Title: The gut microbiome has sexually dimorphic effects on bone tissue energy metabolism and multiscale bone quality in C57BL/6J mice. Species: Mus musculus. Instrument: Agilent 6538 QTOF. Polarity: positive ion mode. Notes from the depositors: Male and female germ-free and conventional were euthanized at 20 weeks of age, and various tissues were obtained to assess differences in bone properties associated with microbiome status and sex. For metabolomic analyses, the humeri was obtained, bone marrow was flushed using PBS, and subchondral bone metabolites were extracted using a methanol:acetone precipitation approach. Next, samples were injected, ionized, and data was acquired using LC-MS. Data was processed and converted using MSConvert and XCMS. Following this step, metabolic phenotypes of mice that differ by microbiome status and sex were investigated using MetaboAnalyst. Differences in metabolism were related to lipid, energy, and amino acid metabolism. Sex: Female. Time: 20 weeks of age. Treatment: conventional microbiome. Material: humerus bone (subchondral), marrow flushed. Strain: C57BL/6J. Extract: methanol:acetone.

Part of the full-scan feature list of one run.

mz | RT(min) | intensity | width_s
285.271 | 16.22 | 2.1e3 | 16
148.110 | 16.22 | 1.6e3 | 26
220.932 | 16.22 | 1.3e3 | 18
200.901 | 16.22 | 1.0e3 | 12
134.093 | 16.24 | 2.1e3 | 53
248.893 | 16.24 | 1.8e3 | 29
220.880 | 16.24 | 1.7e3 | 40
204.884 | 16.24 | 1.2e3 | 12
305.154 | 16.26 | 1.5e3 | 65
109.987 | 16.26 | 8.8e2 | 44
130.978 | 16.29 | 1.0e3 | 16
114.914 | 16.33 | 1.2e3 | 38
193.904 | 16.33 | 1.2e3 | 10
243.888 | 16.33 | 9.7e2 | 14
296.888 | 16.35 | 1.1e3 | 12
114.951 | 16.38 | 2.3e3 | 11
250.174 | 16.38 | 1.1e3 | 10
138.961 | 16.38 | 1.1e3 | 14
234.902 | 16.38 | 9.1e2 | 8
137.000 | 16.40 | 3.2e3 | 10
148.105 | 16.40 | 1.8e3 | 8
246.900 | 16.40 | 1.2e3 | 10
158.959 | 16.42 | 1.4e3 | 31
126.062 | 16.44 | 1.4e3 | 23
239.234 | 16.44 | 1.1e3 | 16
124.959 | 16.47 | 3.0e3 | 10
126.965 | 16.47 | 1.5e3 | 26
160.176 | 16.47 | 1.2e3 | 27
285.271 | 16.49 | 2.8e3 | 35
277.210 | 16.49 | 1.4e3 | 15
116.992 | 16.49 | 1.2e3 | 25
133.004 | 16.49 | 8.5e2 | 12
183.976 | 16.49 | 8.0e2 | 16
295.188 | 16.51 | 1.1e3 | 12
114.955 | 16.53 | 1.8e3 | 14
102.127 | 16.53 | 9.9e2 | 14
143.991 | 16.56 | 1.6e3 | 8
289.119 | 16.56 | 1.4e3 | 34
215.083 | 16.56 | 1.4e3 | 16
220.927 | 16.58 | 1.7e3 | 31
126.961 | 16.58 | 1.5e3 | 20
381.291 | 16.58 | 1.4e3 | 34
269.129 | 16.60 | 1.5e3 | 14
139.002 | 16.60 | 1.3e3 | 10
152.115 | 16.63 | 1.3e3 | 19
138.097 | 16.65 | 3.8e3 | 10
205.905 | 16.67 | 1.3e3 | 11
277.210 | 16.67 | 9.6e2 | 14
134.093 | 16.67 | 9.2e2 | 8
234.902 | 16.67 | 7.4e2 | 11
288.918 | 16.69 | 1.3e3 | 25
120.964 | 16.72 | 3.4e3 | 18
110.974 | 16.72 | 1.5e3 | 10
116.928 | 16.72 | 1.4e3 | 33
193.923 | 16.74 | 2.1e3 | 15
130.155 | 16.74 | 1.8e3 | 135
114.088 | 16.74 | 1.1e3 | 5
193.928 | 16.76 | 1.7e3 | 15
245.127 | 16.76 | 1.4e3 | 16
248.893 | 16.76 | 1.0e3 | 15
285.276 | 16.78 | 2.2e3 | 8
126.957 | 16.78 | 2.1e3 | 31
291.187 | 16.78 | 1.1e3 | 20
178.024 | 16.81 | 1.6e3 | 16
138.961 | 16.81 | 1.0e3 | 16
256.902 | 16.81 | 1.0e3 | 16
124.036 | 16.81 | 9.0e2 | 12
137.106 | 16.83 | 2.0e3 | 25
214.136 | 16.83 | 1.6e3 | 18
132.099 | 16.83 | 1.4e3 | 12
128.960 | 16.83 | 1.4e3 | 18
420.832 | 16.83 | 1.2e3 | 12
305.239 | 16.83 | 1.0e3 | 35
240.953 | 16.85 | 2.1e3 | 12
296.882 | 16.85 | 1.1e3 | 8
110.067 | 16.88 | 1.6e3 | 68
297.164 | 16.88 | 1.5e3 | 46
289.155 | 16.88 | 1.1e3 | 31
183.971 | 16.90 | 1.2e3 | 23
120.952 | 16.92 | 1.3e3 | 12
243.936 | 16.94 | 1.3e3 | 49
246.900 | 16.97 | 1.4e3 | 20
133.004 | 16.97 | 1.3e3 | 10
205.905 | 16.97 | 1.1e3 | 12
143.991 | 16.99 | 1.1e3 | 8
250.174 | 16.99 | 9.1e2 | 12
174.143 | 17.01 | 3.2e3 | 221
114.951 | 17.01 | 1.6e3 | 15
301.140 | 17.01 | 1.6e3 | 23
134.988 | 17.01 | 1.4e3 | 11
173.076 | 17.01 | 1.2e3 | 12
316.794 | 17.01 | 1.0e3 | 11
276.881 | 17.01 | 7.8e2 | 11
294.896 | 17.06 | 2.0e3 | 196
193.904 | 17.06 | 1.5e3 | 26
200.901 | 17.06 | 8.6e2 | 10
110.056 | 17.08 | 1.7e3 | 15
126.997 | 17.08 | 1.3e3 | 52
99.998 | 17.10 | 2.4e3 | 237
164.925 | 17.10 | 2.0e3 | 75
100.074 | 17.13 | 1.6e3 | 86
245.095 | 17.13 | 1.5e3 | 89
138.101 | 17.15 | 3.9e3 | 11
296.888 | 17.15 | 1.1e3 | 11
248.893 | 17.15 | 9.1e2 | 12
141.957 | 17.17 | 3.0e3 | 12
305.148 | 17.17 | 1.5e3 | 12
110.970 | 17.17 | 1.4e3 | 11
120.964 | 17.19 | 5.0e3 | 37
143.995 | 17.19 | 1.5e3 | 12
111.940 | 17.19 | 1.2e3 | 12
178.024 | 17.22 | 1.2e3 | 11
138.961 | 17.22 | 1.2e3 | 15
147.028 | 17.24 | 3.5e3 | 206
106.062 | 17.26 | 1.4e3 | 206
111.011 | 17.28 | 1.4e3 | 8
105.008 | 17.28 | 1.1e3 | 30
132.099 | 17.31 | 1.2e3 | 23
137.102 | 17.33 | 2.0e3 | 46
114.088 | 17.33 | 1.3e3 | 27
226.901 | 17.35 | 2.1e3 | 110
117.931 | 17.35 | 1.8e3 | 16
135.001 | 17.35 | 1.1e3 | 18
245.127 | 17.35 | 9.9e2 | 12
126.961 | 17.37 | 2.1e3 | 15
193.972 | 17.37 | 1.6e3 | 30
160.176 | 17.40 | 1.4e3 | 14
130.982 | 17.40 | 1.3e3 | 25
220.880 | 17.40 | 1.2e3 | 12
248.893 | 17.40 | 1.1e3 | 15
102.937 | 17.42 | 2.3e3 | 23
143.995 | 17.42 | 1.7e3 | 82
193.991 | 17.44 | 1.4e3 | 90
110.970 | 17.44 | 1.2e3 | 10
120.078 | 17.44 | 1.2e3 | 19
193.928 | 17.47 | 2.1e3 | 29
297.164 | 17.47 | 1.6e3 | 7
305.148 | 17.47 | 1.6e3 | 33
231.905 | 17.49 | 1.5e3 | 93
270.912 | 17.53 | 1.5e3 | 34
126.124 | 17.56 | 2.3e3 | 18
102.940 | 17.56 | 1.5e3 | 29
158.972 | 17.58 | 2.4e3 | 56
220.927 | 17.58 | 1.4e3 | 14
162.912 | 17.58 | 1.1e3 | 11
217.097 | 17.60 | 3.9e3 | 16
198.909 | 17.60 | 2.1e3 | 49
126.997 | 17.60 | 1.6e3 | 15
178.024 | 17.60 | 1.6e3 | 60
239.234 | 17.60 | 1.4e3 | 23
285.276 | 17.65 | 2.9e3 | 44
132.099 | 17.65 | 1.4e3 | 22
111.011 | 17.65 | 1.2e3 | 11
124.012 | 17.67 | 2.4e3 | 110
250.174 | 17.67 | 1.2e3 | 25
236.851 | 17.67 | 1.1e3 | 18
276.886 | 17.67 | 1.1e3 | 8
134.988 | 17.69 | 1.1e3 | 16
246.857 | 17.69 | 1.0e3 | 25
142.970 | 17.72 | 2.5e3 | 23
120.949 | 17.72 | 1.9e3 | 12
126.062 | 17.72 | 1.2e3 | 10
120.903 | 17.72 | 1.1e3 | 16
102.127 | 17.72 | 1.1e3 | 19
137.106 | 17.74 | 1.7e3 | 8
110.970 | 17.74 | 1.5e3 | 10
105.008 | 17.74 | 1.1e3 | 16
138.961 | 17.76 | 1.3e3 | 19
106.047 | 17.78 | 2.1e3 | 414
161.977 | 17.78 | 1.5e3 | 68
142.945 | 17.83 | 3.2e3 | 106
285.276 | 17.83 | 2.6e3 | 15
149.042 | 17.85 | 1.8e3 | 41
112.987 | 17.85 | 1.3e3 | 19
215.119 | 17.85 | 1.2e3 | 15
243.936 | 17.87 | 1.4e3 | 12
381.291 | 17.87 | 1.2e3 | 52
305.154 | 17.87 | 1.2e3 | 11
168.933 | 17.90 | 3.1e3 | 79
195.909 | 17.92 | 1.4e3 | 45
150.123 | 17.92 | 9.5e2 | 10
158.976 | 17.94 | 2.5e3 | 22
100.939 | 17.97 | 2.3e3 | 11
269.129 | 17.97 | 1.4e3 | 16
110.970 | 17.97 | 1.4e3 | 10
244.915 | 18.01 | 3.5e3 | 222
111.940 | 18.01 | 2.3e3 | 37
121.968 | 18.01 | 1.8e3 | 16
183.971 | 18.01 | 1.5e3 | 31
150.929 | 18.01 | 1.3e3 | 15
102.127 | 18.03 | 1.6e3 | 16
105.940 | 18.03 | 1.5e3 | 11
239.234 | 18.03 | 1.0e3 | 14
140.915 | 18.03 | 9.9e2 | 15
122.946 | 18.08 | 5.7e3 | 264
134.887 | 18.08 | 3.3e3 | 12
158.972 | 18.08 | 1.7e3 | 15
158.959 | 18.08 | 1.7e3 | 60
126.062 | 18.08 | 1.6e3 | 11
316.794 | 18.08 | 1.3e3 | 12
198.909 | 18.10 | 1.5e3 | 19
245.133 | 18.10 | 1.4e3 | 15
133.004 | 18.12 | 2.1e3 | 34
289.155 | 18.12 | 1.5e3 | 19
100.988 | 18.15 | 1.2e3 | 12
114.088 | 18.15 | 1.1e3 | 10
231.900 | 18.17 | 1.7e3 | 7
267.119 | 18.17 | 1.3e3 | 15
266.954 | 18.17 | 1.0e3 | 22
160.982 | 18.19 | 2.1e3 | 102
111.011 | 18.19 | 1.5e3 | 10
305.148 | 18.19 | 1.2e3 | 14
204.889 | 18.24 | 1.7e3 | 20
220.927 | 18.24 | 1.7e3 | 18
110.970 | 18.24 | 1.2e3 | 18
172.861 | 18.24 | 1.1e3 | 11
123.135 | 18.24 | 1.0e3 | 22
125.960 | 18.24 | 9.8e2 | 7
193.923 | 18.26 | 2.8e3 | 42
285.276 | 18.26 | 2.4e3 | 15
120.949 | 18.26 | 1.8e3 | 14
245.095 | 18.26 | 1.6e3 | 69
137.102 | 18.26 | 1.3e3 | 19
105.940 | 18.28 | 1.7e3 | 8
111.940 | 18.31 | 2.0e3 | 19
138.097 | 18.33 | 3.3e3 | 20
107.006 | 18.33 | 3.0e3 | 143
126.997 | 18.33 | 1.4e3 | 10
114.955 | 18.35 | 3.3e3 | 71
125.984 | 18.35 | 2.2e3 | 104
215.119 | 18.35 | 2.0e3 | 26
192.937 | 18.40 | 4.8e3 | 180
297.164 | 18.40 | 1.3e3 | 12
305.239 | 18.40 | 1.3e3 | 14
243.936 | 18.40 | 1.3e3 | 19
236.851 | 18.40 | 1.1e3 | 18
1521.951 | 18.40 | 1.1e3 | 57
193.923 | 18.44 | 3.8e3 | 19
134.891 | 18.44 | 3.6e3 | 54
142.970 | 18.44 | 2.8e3 | 15
220.932 | 18.44 | 2.0e3 | 37
126.062 | 18.49 | 1.7e3 | 15
193.972 | 18.49 | 1.3e3 | 33
285.271 | 18.51 | 2.9e3 | 22
110.005 | 18.53 | 3.7e3 | 217
111.943 | 18.53 | 2.1e3 | 22
111.965 | 18.53 | 1.9e3 | 91
195.909 | 18.53 | 1.8e3 | 29
220.860 | 18.53 | 1.3e3 | 18
106.062 | 18.53 | 1.3e3 | 29
111.011 | 18.53 | 1.3e3 | 10
240.953 | 18.56 | 2.2e3 | 123
160.176 | 18.56 | 1.3e3 | 15
137.102 | 18.58 | 1.6e3 | 11
120.903 | 18.58 | 1.5e3 | 19
116.947 | 18.58 | 1.4e3 | 10
239.234 | 18.58 | 1.3e3 | 5
125.960 | 18.60 | 1.6e3 | 10
134.988 | 18.60 | 1.4e3 | 38
166.936 | 18.62 | 3.6e3 | 200
138.994 | 18.65 | 3.5e3 | 189
126.997 | 18.65 | 1.7e3 | 23
100.074 | 18.65 | 1.5e3 | 20
245.133 | 18.65 | 1.3e3 | 15
111.940 | 18.67 | 2.3e3 | 7
110.067 | 18.67 | 2.0e3 | 123
266.954 | 18.69 | 2.0e3 | 14
270.912 | 18.69 | 1.9e3 | 34
172.856 | 18.71 | 1.6e3 | 16
215.119 | 18.74 | 1.7e3 | 33
285.276 | 18.76 | 2.4e3 | 65
136.057 | 18.78 | 3.7e3 | 172
1521.955 | 18.78 | 1.2e3 | 18
108.957 | 18.81 | 4.7e3 | 185
148.906 | 18.81 | 2.5e3 | 91
1221.976 | 18.81 | 2.3e3 | 221
120.949 | 18.81 | 1.8e3 | 23
294.896 | 18.81 | 1.6e3 | 20
297.164 | 18.81 | 1.3e3 | 25
150.933 | 18.83 | 2.3e3 | 52
128.960 | 18.83 | 2.2e3 | 18
105.940 | 18.83 | 1.6e3 | 14
230.884 | 18.85 | 5.3e3 | 166
150.912 | 18.85 | 2.0e3 | 38
172.861 | 18.85 | 1.6e3 | 7
198.909 | 18.85 | 1.4e3 | 31
152.927 | 18.85 | 1.2e3 | 22
193.923 | 18.87 | 3.8e3 | 16
381.291 | 18.87 | 1.5e3 | 11
204.884 | 18.87 | 1.4e3 | 35
1543.937 | 18.87 | 1.1e3 | 22
106.062 | 18.87 | 9.8e2 | 22
102.053 | 18.90 | 4.9e3 | 35
109.987 | 18.90 | 3.3e3 | 185
130.978 | 18.90 | 1.8e3 | 26
100.939 | 18.92 | 4.1e3 | 16
111.940 | 18.92 | 2.4e3 | 10
132.063 | 18.92 | 2.2e3 | 242
142.945 | 18.92 | 2.2e3 | 71
126.124 | 18.92 | 1.9e3 | 61
161.981 | 18.92 | 1.5e3 | 11
162.903 | 18.92 | 1.2e3 | 16
245.127 | 18.92 | 1.1e3 | 8
191.938 | 18.96 | 2.4e3 | 189
158.976 | 18.99 | 3.0e3 | 30
208.906 | 18.99 | 2.0e3 | 35
110.056 | 18.99 | 1.6e3 | 52
115.975 | 19.01 | 4.4e3 | 172
214.915 | 19.01 | 3.8e3 | 131
118.907 | 19.01 | 3.5e3 | 22
161.977 | 19.01 | 2.3e3 | 89
135.001 | 19.01 | 1.2e3 | 7
236.851 | 19.03 | 1.4e3 | 27
266.954 | 19.03 | 1.3e3 | 14
116.992 | 19.05 | 3.0e3 | 132
128.960 | 19.05 | 2.5e3 | 12
201.883 | 19.05 | 2.2e3 | 57
121.968 | 19.05 | 1.7e3 | 52
166.954 | 19.08 | 1.6e3 | 12
116.958 | 19.08 | 1.4e3 | 10
104.051 | 19.08 | 1.1e3 | 11
176.986 | 19.10 | 1.5e3 | 11
152.901 | 19.12 | 4.9e3 | 133
143.995 | 19.12 | 1.6e3 | 29
132.899 | 19.15 | 3.3e3 | 157
208.911 | 19.15 | 2.2e3 | 10
126.062 | 19.15 | 1.3e3 | 11
111.943 | 19.17 | 1.9e3 | 8
125.984 | 19.17 | 1.9e3 | 117
111.011 | 19.19 | 1.7e3 | 8
124.963 | 19.21 | 6.2e3 | 210
130.982 | 19.21 | 3.0e3 | 15
130.962 | 19.21 | 1.7e3 | 8
204.884 | 19.24 | 1.3e3 | 8
246.857 | 19.26 | 3.0e3 | 104
120.903 | 19.26 | 2.0e3 | 57
150.929 | 19.26 | 2.0e3 | 27
146.077 | 19.28 | 2.7e3 | 56
160.982 | 19.28 | 2.4e3 | 74
158.946 | 19.28 | 2.3e3 | 129
240.953 | 19.28 | 1.8e3 | 53
193.991 | 19.28 | 1.6e3 | 106
116.973 | 19.30 | 5.4e3 | 148
168.951 | 19.30 | 2.9e3 | 227
110.970 | 19.30 | 2.1e3 | 11
124.986 | 19.30 | 1.4e3 | 20
149.935 | 19.30 | 1.3e3 | 19
110.941 | 19.33 | 6.0e3 | 158
175.915 | 19.33 | 4.7e3 | 131
220.932 | 19.33 | 2.4e3 | 26
111.940 | 19.33 | 2.3e3 | 15
208.906 | 19.33 | 2.2e3 | 14
305.154 | 19.33 | 1.2e3 | 10
164.992 | 19.35 | 2.9e3 | 170
266.954 | 19.35 | 1.4e3 | 8
138.097 | 19.37 | 1.9e3 | 10
158.959 | 19.37 | 1.8e3 | 12
138.961 | 19.37 | 1.8e3 | 113
110.056 | 19.37 | 1.7e3 | 31
130.922 | 19.40 | 3.2e3 | 128
130.978 | 19.40 | 2.3e3 | 10
120.949 | 19.42 | 2.0e3 | 35
269.129 | 19.42 | 1.2e3 | 5
166.954 | 19.42 | 1.1e3 | 8
193.923 | 19.44 | 4.2e3 | 19
217.097 | 19.44 | 4.1e3 | 30
147.087 | 19.44 | 1.9e3 | 86
177.950 | 19.44 | 1.3e3 | 33
217.103 | 19.46 | 4.5e3 | 64
158.972 | 19.49 | 2.8e3 | 20
193.928 | 19.51 | 3.9e3 | 14
195.909 | 19.51 | 2.8e3 | 27
159.965 | 19.53 | 1.2e3 | 11
1521.954 | 19.53 | 1.1e3 | 27
135.001 | 19.55 | 1.2e3 | 16
226.901 | 19.58 | 1.9e3 | 15
133.008 | 19.58 | 1.4e3 | 7
305.239 | 19.58 | 1.4e3 | 80
243.936 | 19.58 | 1.3e3 | 29
285.271 | 19.60 | 2.2e3 | 7
112.987 | 19.60 | 1.4e3 | 19
100.939 | 19.62 | 4.5e3 | 19
133.924 | 19.62 | 4.2e3 | 169
102.937 | 19.62 | 3.5e3 | 174
102.951 | 19.62 | 2.7e3 | 172
150.933 | 19.62 | 2.2e3 | 15
208.906 | 19.62 | 1.7e3 | 75
316.794 | 19.62 | 1.5e3 | 59
215.119 | 19.65 | 1.5e3 | 29
134.891 | 19.67 | 4.6e3 | 23
215.083 | 19.67 | 1.0e3 | 15
123.054 | 19.69 | 2.8e3 | 257
105.008 | 19.69 | 1.6e3 | 8
305.154 | 19.69 | 1.2e3 | 12
114.955 | 19.71 | 5.2e3 | 165
267.113 | 19.71 | 1.3e3 | 15
270.912 | 19.74 | 1.4e3 | 89
113.939 | 19.76 | 2.1e3 | 16
161.977 | 19.76 | 1.8e3 | 8
204.884 | 19.76 | 1.6e3 | 26
